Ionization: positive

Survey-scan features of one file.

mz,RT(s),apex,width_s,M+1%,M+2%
539.530,1007,5.4e1,8,-,-
553.536,1007,4.9e1,5,-,-
670.610,1007,4.8e1,5,-,-
631.589,1007,4.6e1,3,-,-
573.485,1007,3.7e1,3,-,-
732.718,1007,3.0e1,3,-,-
143.064,1007,2.6e1,9,-,-
571.473,1007,2.1e1,4,-,-
838.796,1007,1.6e1,4,-,-
589.534,1008,5.1e1,17,-,-
601.528,1008,4.5e1,15,-,-
586.531,1008,3.9e1,11,-,-
532.474,1008,3.6e1,8,-,-
533.469,1008,2.5e1,6,-,-
338.344,1008,2.4e1,5,-,-
454.436,1008,1.6e1,3,-,-
605.567,1008,6.1e1,5,-,-
637.621,1008,5.9e1,5,-,-
506.467,1008,4.1e1,13,-,-
710.641,1008,3.2e1,9,-,-
770.836,1008,3.2e1,5,-,-
513.512,1008,2.5e1,11,-,-
906.804,1008,1.9e1,5,-,-
105.952,1008,1.0e1,5,-,-
617.577,1009,5.9e1,5,-,-
633.605,1009,5.7e1,11,-,-
551.524,1009,5.3e1,12,-,-
663.640,1009,4.9e1,7,-,-
689.656,1009,4.7e1,4,-,-
572.513,1009,3.9e1,4,-,-
469.923,1009,3.0e1,3,-,-
717.708,1009,2.6e1,8,-,-
533.480,1009,2.3e1,6,-,-
313.236,1009,1.8e1,3,-,-
644.605,1009,6.4e1,5,-,-
657.591,1009,4.9e1,6,-,-
585.614,1009,2.7e1,2,-,-
644.596,1010,5.8e1,4,-,-
645.602,1010,5.5e1,12,-,-
673.625,1010,4.4e1,15,-,-
523.496,1010,3.8e1,8,-,-
758.741,1010,2.8e1,6,-,-
143.069,1010,2.7e1,6,-,-
111.015,1010,1.5e1,4,-,-
669.713,1010,1.2e1,4,-,-
197.970,1010,1.0e1,3,-,-
414.262,1010,6.8e1,10,-,-
642.580,1010,4.2e1,5,-,-
500.512,1010,1.9e1,6,-,-
742.683,1011,2.2e1,4,-,-
676.663,1011,6.4e1,8,-,-
553.544,1011,4.9e1,8,-,-
496.481,1011,4.5e1,14,-,-
685.626,1011,3.8e1,7,-,-
634.875,1011,3.5e1,4,-,-
341.269,1011,2.3e1,4,-,-
543.429,1011,2.2e1,4,-,-
510.494,1012,5.5e1,17,-,-
647.623,1012,5.2e1,4,-,-
665.659,1012,5.0e1,4,-,-
575.527,1012,4.7e1,5,-,-
494.459,1012,3.3e1,9,-,-
443.326,1012,3.0e1,8,-,-
519.463,1012,2.3e1,6,-,-
787.829,1012,1.6e1,4,-,-
569.449,1012,1.6e1,8,-,-
666.680,1012,5.8e1,6,-,-
661.634,1012,5.7e1,4,-,-
603.552,1012,5.6e1,20,-,-
637.628,1012,5.5e1,6,-,-
591.557,1012,5.3e1,6,-,-
704.686,1012,4.8e1,5,-,-
541.542,1012,3.0e1,9,-,-
492.450,1012,2.6e1,6,-,-
741.861,1012,2.3e1,5,-,-
588.544,1013,6.8e1,8,-,-
692.686,1013,6.3e1,5,-,-
498.503,1013,3.6e1,7,-,-
605.898,1013,2.2e1,7,-,-
826.763,1013,1.5e1,4,-,-
623.609,1013,6.7e1,9,-,-
265.958,1013,6.6e1,7,-,-
680.671,1013,5.9e1,5,-,-
633.595,1013,5.8e1,5,-,-
617.552,1013,5.7e1,3,-,-
598.621,1013,3.1e1,4,-,-
407.320,1013,1.9e1,5,-,-
415.273,1013,1.7e1,3,-,-
574.526,1014,6.7e1,14,-,-
581.579,1014,6.3e1,3,-,-
498.891,1014,4.4e1,5,-,-
555.558,1014,3.4e1,2,-,-
566.876,1014,3.3e1,4,-,-
511.495,1014,2.6e1,7,-,-
143.065,1014,2.6e1,5,-,-
487.345,1014,2.3e1,5,-,-
531.368,1014,2.1e1,3,-,-
672.630,1014,6.6e1,10,-,-
522.494,1014,6.1e1,4,-,-
661.621,1014,5.4e1,9,-,-
686.642,1014,5.1e1,10,-,-
702.665,1014,5.1e1,4,-,-
716.682,1014,4.9e1,3,-,-
706.696,1014,4.3e1,4,-,-
518.454,1014,3.2e1,13,-,-
545.476,1014,2.5e1,4,-,-
429.287,1014,2.2e1,5,-,-
136.022,1014,1.5e1,5,-,-
283.219,1014,1.4e1,5,-,-
541.116,1015,6.1e1,4,-,-
614.553,1015,5.9e1,14,-,-
546.484,1015,5.3e1,7,-,-
627.544,1015,3.5e1,4,-,-
540.532,1015,7.0e1,5,-,-
629.573,1015,4.2e1,6,-,-
641.586,1015,4.1e1,9,-,-
613.539,1015,3.0e1,7,-,-
482.464,1015,2.8e1,8,-,-
870.750,1015,1.7e1,5,-,-
102.126,1015,1.4e1,3,-,-
658.605,1016,6.4e1,3,-,-
391.276,1016,3.1e1,4,-,-
401.931,1016,2.9e1,9,-,-
642.592,1016,5.4e1,8,-,-
539.520,1016,4.5e1,11,-,-
575.516,1016,4.4e1,8,-,-
535.485,1016,3.7e1,2,-,-
673.886,1016,2.0e1,5,-,-
784.738,1016,1.4e1,4,-,-
635.619,1017,6.6e1,8,-,-
621.604,1017,6.3e1,20,-,-
647.612,1017,6.2e1,5,-,-
692.694,1017,6.1e1,11,-,-
688.650,1017,5.7e1,4,-,-
743.701,1017,1.7e1,6,-,-
476.408,1017,1.4e1,7,-,-
105.955,1017,1.2e1,5,-,-
581.570,1017,6.8e1,4,-,-
700.654,1017,5.4e1,5,-,-
643.580,1017,5.2e1,3,-,-
718.704,1017,4.3e1,4,-,-
558.497,1017,3.6e1,7,-,-
533.471,1017,3.0e1,8,-,-
492.445,1017,1.9e1,5,-,-
577.542,1018,6.7e1,8,-,-
524.516,1018,6.3e1,5,-,-
623.625,1018,5.9e1,13,-,-
684.626,1018,5.1e1,4,-,-
573.509,1018,4.7e1,6,-,-
487.368,1018,4.3e1,5,-,-
671.608,1018,4.3e1,5,-,-
561.509,1018,4.1e1,6,-,-
746.709,1018,3.9e1,4,-,-
525.503,1018,2.9e1,6,-,-
714.677,1018,2.7e1,5,-,-
480.436,1018,2.7e1,6,-,-
528.542,1018,2.6e1,6,-,-
752.711,1018,2.3e1,5,-,-
557.467,1018,2.2e1,5,-,-
560.514,1018,4.8e1,5,-,-
569.574,1018,4.3e1,7,-,-
605.902,1018,2.0e1,6,-,-
551.527,1019,6.2e1,7,-,-
537.520,1019,3.9e1,4,-,-
129.988,1019,3.3e1,37,-,-
468.445,1019,2.1e1,6,-,-
809.835,1019,1.9e1,6,-,-
747.742,1019,1.7e1,3,-,-
617.559,1019,6.9e1,3,-,-
553.536,1019,5.2e1,5,-,-
802.772,1019,3.0e1,7,-,-
478.428,1019,2.3e1,6,-,-
715.682,1019,2.0e1,6,-,-
678.665,1020,7.1e1,4,-,-
567.552,1020,5.9e1,6,-,-
558.486,1020,4.6e1,3,-,-
802.785,1020,3.2e1,3,-,-
732.729,1020,2.7e1,3,-,-
327.247,1020,1.4e1,7,-,-
546.496,1020,4.7e1,5,-,-
517.436,1020,2.4e1,3,-,-
511.505,1020,2.4e1,6,-,-
581.566,1021,6.6e1,5,-,-
401.935,1021,2.5e1,4,-,-
686.426,1021,2.0e1,4,-,-
103.954,1021,1.9e1,11,-,-
685.440,1022,5.0e1,8,-,-
634.862,1022,3.9e1,11,-,-
757.737,1022,1.7e1,5,-,-
597.611,1022,5.3e1,7,-,-
566.880,1022,4.9e1,3,-,-
555.558,1022,4.1e1,5,-,-
669.600,1022,3.8e1,3,-,-
719.704,1022,3.1e1,7,-,-
355.279,1022,2.3e1,8,-,-
642.594,1023,6.1e1,4,-,-
600.531,1023,5.6e1,4,-,-
626.563,1023,5.5e1,5,-,-
466.425,1023,2.5e1,5,-,-
537.906,1023,2.3e1,10,-,-
313.235,1023,1.8e1,5,-,-
136.023,1023,1.4e1,7,-,-
784.753,1023,1.3e1,5,-,-
649.630,1023,7.0e1,9,-,-
526.522,1023,6.9e1,6,-,-
512.508,1023,6.3e1,9,-,-
611.619,1023,4.9e1,6,-,-
537.514,1023,4.6e1,2,-,-
496.472,1023,4.6e1,5,46,-
712.655,1023,4.1e1,3,-,-
492.458,1023,3.1e1,5,-,-
429.311,1023,2.1e1,3,-,-
583.470,1023,2.0e1,6,-,-
462.854,1023,1.7e1,6,-,-
186.148,1023,1.7e1,6,-,-
677.639,1024,5.9e1,4,-,-
716.693,1024,5.8e1,5,-,-
687.643,1024,5.3e1,6,-,-
627.558,1024,5.2e1,14,-,-
718.715,1024,4.3e1,3,-,-
129.984,1024,3.2e1,4,-,-
115.085,1024,6.8e1,66,-,-
542.555,1024,3.9e1,11,-,-
573.501,1024,3.8e1,2,-,-
399.304,1024,2.9e1,3,-,-
800.766,1024,2.4e1,5,-,-
1042.796,1024,1.8e1,3,-,-
765.712,1024,1.6e1,3,-,-
510.494,1025,6.1e1,20,-,-
671.607,1025,5.3e1,2,-,-
683.608,1025,3.9e1,3,-,-
521.480,1025,3.8e1,9,-,-
443.325,1025,3.2e1,5,-,-
575.400,1025,2.9e1,8,-,-
605.887,1025,2.5e1,7,-,-
663.449,1025,2.3e1,3,-,-
516.435,1025,2.3e1,8,-,-
571.598,1025,2.0e1,4,-,-
661.631,1025,6.9e1,4,-,-
563.523,1025,6.5e1,24,-,-
549.509,1025,6.3e1,20,-,-
539.535,1025,5.5e1,4,-,-
506.463,1025,5.3e1,10,-,-
559.479,1025,4.4e1,6,-,-
494.465,1025,3.8e1,9,-,-
527.521,1025,3.2e1,8,-,-
673.876,1025,2.9e1,8,-,-
834.724,1025,1.8e1,4,-,-
722.701,1026,4.7e1,5,-,-
587.520,1026,4.5e1,10,-,-
613.524,1026,4.3e1,3,-,-
486.494,1026,2.4e1,7,-,-
768.741,1026,2.2e1,7,-,-
452.411,1026,2.2e1,4,-,-
515.894,1026,2.0e1,4,-,-
498.898,1026,6.2e1,8,-,-
600.543,1026,6.0e1,8,-,-
575.525,1026,5.4e1,13,-,-
558.495,1026,4.9e1,7,-,-
699.635,1026,3.9e1,5,-,-
447.903,1026,3.2e1,15,-,-
838.818,1026,3.0e1,3,-,-
759.664,1026,1.9e1,4,-,-
583.863,1026,1.6e1,6,-,-
379.915,1026,1.4e1,4,-,-
615.543,1027,5.9e1,5,-,-
520.471,1027,5.6e1,3,-,-
682.632,1027,5.4e1,3,-,-
498.498,1027,4.5e1,11,-,-
545.465,1027,3.3e1,4,-,-
456.452,1027,2.1e1,4,-,-
743.494,1027,1.5e1,5,-,-
508.480,1027,6.3e1,8,-,-
601.535,1027,5.7e1,7,-,-
641.555,1027,5.1e1,4,-,-
535.484,1027,5.1e1,4,-,-
532.473,1027,4.8e1,9,-,-
129.988,1027,4.3e1,15,-,-
711.644,1027,2.9e1,8,-,-
742.693,1027,2.9e1,7,-,-
143.066,1027,1.6e1,5,-,-
657.591,1028,6.9e1,17,-,-
597.602,1028,5.6e1,8,-,-
569.586,1028,4.5e1,5,-,-
414.263,1028,3.4e1,6,-,-
517.430,1028,2.9e1,5,-,-
470.459,1028,2.3e1,6,-,-
692.697,1028,6.9e1,5,-,-
512.518,1028,5.7e1,4,-,-
728.686,1028,5.0e1,4,-,-
146.979,1028,3.7e1,5,-,-
625.510,1028,2.5e1,8,-,-
871.748,1028,1.5e1,4,-,-
702.676,1029,6.5e1,5,-,-
700.658,1029,6.5e1,9,-,-
718.690,1029,5.2e1,8,-,-
547.483,1029,5.0e1,7,-,-
669.601,1029,4.8e1,6,-,-
809.842,1029,3.1e1,3,-,-
326.871,1029,2.6e1,15,-,-
752.676,1029,2.3e1,4,-,-
617.574,1029,6.9e1,4,-,-
679.677,1029,5.9e1,4,-,-
685.619,1029,5.4e1,4,-,-
673.640,1029,5.2e1,6,-,-
671.619,1029,4.6e1,4,-,-
443.324,1029,4.2e1,3,-,-
504.441,1029,3.8e1,9,-,-
399.310,1029,3.4e1,3,-,-
243.942,1029,2.7e1,8,-,-
589.537,1030,7.0e1,18,-,-
643.584,1030,7.0e1,13,-,-
683.619,1030,5.3e1,4,-,-
573.507,1030,5.0e1,8,-,-
726.676,1030,4.8e1,8,-,-
699.644,1030,4.8e1,4,-,-
559.491,1030,3.8e1,6,-,-
468.444,1030,2.7e1,10,-,-
556.456,1030,2.4e1,5,-,-
704.694,1030,6.3e1,3,-,-
734.758,1030,5.8e1,9,-,-
698.653,1030,4.7e1,6,-,-
523.490,1030,4.3e1,9,-,-
518.464,1030,3.5e1,3,-,-
495.469,1030,2.8e1,5,-,-
103.956,1030,2.7e1,22,-,-
107.966,1030,2.5e1,17,-,-
686.651,1031,6.9e1,14,-,-
498.894,1031,6.6e1,8,-,-
561.502,1031,5.5e1,5,-,-
732.707,1031,5.3e1,5,-,-
570.484,1031,5.2e1,6,-,-
675.659,1031,5.1e1,4,-,-
714.663,1031,4.7e1,4,-,-
571.490,1031,3.2e1,3,-,-
531.472,1031,2.4e1,5,-,-
543.451,1031,2.2e1,4,-,-
464.420,1031,2.2e1,4,-,-
656.596,1031,6.7e1,12,-,-
525.511,1031,4.4e1,12,-,-
802.782,1031,4.0e1,4,-,-
482.461,1031,3.5e1,5,-,-
689.664,1032,5.6e1,6,-,-
572.508,1032,5.2e1,5,-,-
556.567,1032,4.2e1,8,-,-
712.659,1032,4.0e1,6,-,-
613.624,1032,3.1e1,5,-,-
680.676,1032,6.7e1,6,-,-
522.503,1032,6.3e1,4,-,-
615.552,1032,6.2e1,4,-,-
706.694,1032,6.1e1,6,-,-
668.609,1032,4.7e1,4,-,-
611.625,1033,5.3e1,7,-,-
558.492,1033,5.3e1,9,-,-
703.674,1033,4.3e1,4,-,-
494.462,1033,4.2e1,6,-,-
504.449,1033,2.7e1,4,-,-
505.448,1033,2.7e1,8,-,-
870.783,1033,2.6e1,4,-,-
719.847,1033,1.5e1,5,-,-
700.646,1034,6.3e1,3,-,-
671.609,1034,5.4e1,14,-,-
338.336,1034,5.0e1,4,-,-
728.700,1034,4.6e1,4,-,-
469.921,1034,4.5e1,5,-,-
732.733,1034,4.4e1,6,-,-
585.505,1034,4.3e1,6,-,-
494.476,1034,3.7e1,4,-,-
838.815,1034,3.7e1,5,-,-
575.407,1034,3.4e1,4,-,-
546.494,1034,6.3e1,24,-,-
563.529,1034,6.1e1,4,-,-
586.532,1034,6.0e1,6,-,-
601.538,1034,5.8e1,14,-,-
569.571,1034,4.9e1,11,-,-
744.732,1034,4.5e1,6,-,-
748.538,1034,3.8e1,3,-,-
521.472,1034,3.6e1,4,-,-
511.491,1034,3.5e1,12,-,-
938.746,1034,3.1e1,7,-,-
707.492,1034,2.6e1,6,-,-
414.274,1034,2.4e1,3,-,-
143.069,1034,2.2e1,5,-,-
645.596,1035,6.8e1,6,-,-
614.560,1035,6.7e1,5,-,-
575.518,1035,5.8e1,7,-,-
570.586,1035,5.1e1,14,-,-
406.326,1035,5.1e1,8,-,-
583.599,1035,4.0e1,5,-,-
1084.773,1035,3.7e1,7,-,-
544.485,1035,3.7e1,6,-,-
492.443,1035,2.9e1,4,-,-
454.430,1035,1.8e1,8,-,-
778.530,1035,2.8e1,3,-,-
327.246,1035,1.6e1,5,-,-
551.526,1036,6.5e1,15,-,-
766.544,1036,5.5e1,5,-,-
906.813,1036,3.5e1,9,-,-
583.468,1036,2.1e1,4,-,-
429.304,1036,2.0e1,3,-,-
